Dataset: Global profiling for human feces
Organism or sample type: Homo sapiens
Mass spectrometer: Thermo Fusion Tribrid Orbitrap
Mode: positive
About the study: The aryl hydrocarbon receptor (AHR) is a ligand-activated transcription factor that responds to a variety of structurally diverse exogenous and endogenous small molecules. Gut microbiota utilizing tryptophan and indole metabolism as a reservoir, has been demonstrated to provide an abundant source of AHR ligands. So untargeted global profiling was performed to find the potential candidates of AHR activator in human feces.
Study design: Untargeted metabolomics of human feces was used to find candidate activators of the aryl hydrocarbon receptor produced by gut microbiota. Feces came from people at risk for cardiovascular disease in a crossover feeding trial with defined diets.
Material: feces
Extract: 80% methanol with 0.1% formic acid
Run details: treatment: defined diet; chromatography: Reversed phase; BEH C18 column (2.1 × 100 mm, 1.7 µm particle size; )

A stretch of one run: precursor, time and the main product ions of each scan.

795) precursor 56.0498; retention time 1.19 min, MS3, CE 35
peak_mz|Height
56.0499|100

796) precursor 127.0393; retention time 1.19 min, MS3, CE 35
peak_mz|Height
127.0390|100
109.0285|10
79.4906|2
74.1302|2
55.0184|2
53.0389|14

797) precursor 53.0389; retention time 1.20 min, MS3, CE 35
peak_mz|Height
53.0392|67
51.0232|100

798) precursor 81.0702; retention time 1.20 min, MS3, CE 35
peak_mz|Height
81.0701|47
79.0539|61
63.2869|13
53.0387|100

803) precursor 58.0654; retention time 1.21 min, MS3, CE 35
peak_mz|Height
58.0654|100
56.0498|30

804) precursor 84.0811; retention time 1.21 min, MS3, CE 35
peak_mz|Height
84.0811|100
78.9877|42

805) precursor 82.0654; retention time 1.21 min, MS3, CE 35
peak_mz|Height
82.0652|100
74.2334|35
67.0422|54
55.0545|86
53.0390|48

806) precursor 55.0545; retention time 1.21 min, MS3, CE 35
peak_mz|Height
52.0584|100
50.0376|85

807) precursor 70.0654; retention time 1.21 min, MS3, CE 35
peak_mz|Height
70.0655|100
59.2343|22
55.0420|67
54.0342|65

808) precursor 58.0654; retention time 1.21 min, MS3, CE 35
peak_mz|Height
58.0654|100
54.6852|12
54.4111|11
54.2888|12
53.7432|13
52.5538|11
52.3883|13
51.3812|13
51.3235|13
50.6959|12

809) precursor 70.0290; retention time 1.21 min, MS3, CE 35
peak_mz|Height
70.0289|100
58.5136|5
53.0027|5

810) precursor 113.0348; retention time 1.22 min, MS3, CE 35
peak_mz|Height
113.0360|65
96.0080|81
95.0246|17
92.4759|12
70.0290|100

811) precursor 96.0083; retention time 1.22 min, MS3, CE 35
peak_mz|Height
96.0082|100
73.1333|6
68.0133|47
67.9761|6
62.3454|7
53.0023|34

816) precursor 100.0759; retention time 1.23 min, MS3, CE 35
peak_mz|Height
100.0760|100
87.8327|5
82.0653|9
77.6664|5
56.0497|44
55.0545|8

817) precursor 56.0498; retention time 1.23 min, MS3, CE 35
peak_mz|Height
56.0498|100
54.4597|10
54.0467|10
51.4314|11

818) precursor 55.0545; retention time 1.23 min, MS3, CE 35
peak_mz|Height
54.5049|100

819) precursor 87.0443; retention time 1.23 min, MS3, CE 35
peak_mz|Height
87.0442|100
69.0341|49
65.1589|43

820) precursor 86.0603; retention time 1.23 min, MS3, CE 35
peak_mz|Height
86.0601|100
78.5121|8
78.3824|9
69.0339|25
58.0539|8

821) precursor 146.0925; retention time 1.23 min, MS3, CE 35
peak_mz|Height
146.0929|7
111.0563|7
87.0442|100
86.0604|69
69.0338|11
60.0560|19

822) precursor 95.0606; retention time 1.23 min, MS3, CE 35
peak_mz|Height
95.0605|100
81.2765|3
79.1129|3
76.7225|3
73.8657|3
68.0497|80
54.0340|67
52.2603|3

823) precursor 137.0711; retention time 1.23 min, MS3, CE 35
peak_mz|Height
137.0734|29
125.2292|18
95.0602|100
54.4885|19

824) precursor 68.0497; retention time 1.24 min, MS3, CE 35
peak_mz|Height
68.0500|100
66.3096|35
50.4180|33

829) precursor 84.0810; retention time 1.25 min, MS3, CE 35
peak_mz|Height
84.0808|100
56.0499|64

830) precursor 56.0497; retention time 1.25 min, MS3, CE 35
peak_mz|Height
53.8695|96
51.8764|100

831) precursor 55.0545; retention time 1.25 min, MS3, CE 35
peak_mz|Height
53.4424|100

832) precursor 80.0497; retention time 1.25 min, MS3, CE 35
peak_mz|Height
80.0497|100
78.0340|1
53.0388|13

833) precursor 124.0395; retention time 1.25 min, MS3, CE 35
peak_mz|Height
124.0395|100
106.0288|2
96.0446|12
80.0497|46
78.0341|27
68.0497|1
53.0388|3

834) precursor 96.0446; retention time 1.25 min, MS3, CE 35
peak_mz|Height
96.0446|100
81.0578|1
80.0496|1
78.0340|10
68.0497|11
51.0237|1

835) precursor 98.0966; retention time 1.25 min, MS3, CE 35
peak_mz|Height
98.0966|100
96.0809|4
70.0653|55
69.0701|2
68.0496|3
56.0497|3
55.0544|9

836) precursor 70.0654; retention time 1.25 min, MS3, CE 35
peak_mz|Height
70.0655|100
51.0233|59

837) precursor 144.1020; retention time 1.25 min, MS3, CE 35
peak_mz|Height
144.1018|50
98.0966|100
81.0698|75
62.3238|31

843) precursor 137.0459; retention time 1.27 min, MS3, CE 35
peak_mz|Height
137.0460|100
119.0351|23
110.0346|32
94.0402|19
82.0404|4
55.0295|7

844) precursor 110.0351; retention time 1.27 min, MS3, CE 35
peak_mz|Height
110.0355|47
101.3010|6
82.0400|31
55.0294|100

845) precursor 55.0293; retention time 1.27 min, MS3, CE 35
peak_mz|Height
55.0293|100
52.7687|45
51.5530|43
51.0919|44
50.2234|50

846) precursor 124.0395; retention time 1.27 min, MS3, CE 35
peak_mz|Height
124.0393|100
96.0447|15
87.5824|4
80.0495|48
78.0339|25

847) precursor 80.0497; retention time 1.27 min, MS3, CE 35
peak_mz|Height
80.0497|100
62.8832|2
60.2586|2
53.0388|16

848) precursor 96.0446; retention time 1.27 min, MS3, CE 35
peak_mz|Height
96.0447|100
68.0504|25
58.8825|16
51.6732|16

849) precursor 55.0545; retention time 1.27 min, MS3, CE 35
peak_mz|Height
52.5879|98
52.4241|83
51.1662|100
50.8775|77
50.0578|89

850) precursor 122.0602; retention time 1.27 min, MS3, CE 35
peak_mz|Height
122.0605|100
83.9723|25
54.8195|28

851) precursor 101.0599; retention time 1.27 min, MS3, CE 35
peak_mz|Height
80.1155|43
55.0546|100

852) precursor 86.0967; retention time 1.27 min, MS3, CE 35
peak_mz|Height
86.0968|100
78.9560|26

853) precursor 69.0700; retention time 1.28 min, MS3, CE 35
peak_mz|Height
54.2968|100
50.4380|99

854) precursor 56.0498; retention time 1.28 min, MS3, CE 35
peak_mz|Height
54.4074|93
53.7301|90
52.7887|85
50.9285|89
50.3170|100

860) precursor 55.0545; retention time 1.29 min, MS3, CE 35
peak_mz|Height
55.0546|83
53.2541|100
53.1854|91
52.2075|95
51.2750|80
50.9337|94

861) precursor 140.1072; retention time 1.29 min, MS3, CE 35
peak_mz|Height
140.1074|100
112.1124|58
66.8946|44

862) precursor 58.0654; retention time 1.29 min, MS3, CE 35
peak_mz|Height
58.0653|100

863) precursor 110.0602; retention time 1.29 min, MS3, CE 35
peak_mz|Height
110.0602|100
92.0496|40
84.0883|2
65.0387|27
58.6734|2
52.6660|2

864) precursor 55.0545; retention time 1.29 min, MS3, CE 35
peak_mz|Height
55.0539|100
53.4102|66
51.2365|72

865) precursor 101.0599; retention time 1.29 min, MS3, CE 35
peak_mz|Height
55.0544|100
53.1111|25

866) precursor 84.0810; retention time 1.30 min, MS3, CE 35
peak_mz|Height
84.0811|100
65.7406|9
62.1557|12
56.7009|8
56.0498|79

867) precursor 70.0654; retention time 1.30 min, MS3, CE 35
peak_mz|Height
70.0655|100
68.1583|28
67.8859|27
67.6008|26
60.3415|25
60.2030|27
53.8506|26
51.5674|26
50.7392|25
50.4008|25

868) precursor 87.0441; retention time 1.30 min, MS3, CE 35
peak_mz|Height
80.4638|88
80.0018|81
71.3490|96
70.7781|95
61.1810|80
56.1702|83
55.4118|100
51.5589|95
50.8638|81
50.0198|85

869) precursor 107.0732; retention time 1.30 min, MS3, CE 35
peak_mz|Height
107.0729|86
92.0497|100
65.0388|12

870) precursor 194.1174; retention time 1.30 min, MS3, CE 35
peak_mz|Height
194.1168|76
178.3004|76
178.2681|100
155.9776|51
151.3167|43
148.1752|86
107.0736|83

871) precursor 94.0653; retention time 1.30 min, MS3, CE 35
peak_mz|Height
94.0653|100
80.7035|42
71.4226|49

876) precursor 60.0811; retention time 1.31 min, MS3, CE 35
peak_mz|Height
60.2481|6
60.0810|100
59.9137|5

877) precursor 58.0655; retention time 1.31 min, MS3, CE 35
peak_mz|Height
58.0654|100
56.0499|5
55.0961|5
54.5857|4

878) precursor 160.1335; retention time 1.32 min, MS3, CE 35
peak_mz|Height
160.1340|49
106.6679|27
97.2740|22
69.2145|25
60.0811|100
59.0736|53
56.4140|24

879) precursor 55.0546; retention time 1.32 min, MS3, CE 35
peak_mz|Height
55.0540|87
52.5522|74
51.9141|79
51.8331|100
51.3603|95
50.9524|94
50.9454|73

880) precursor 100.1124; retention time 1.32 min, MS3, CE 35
peak_mz|Height
100.1119|91
85.0891|100
84.0810|24
70.0657|50
58.0656|25
55.0545|51
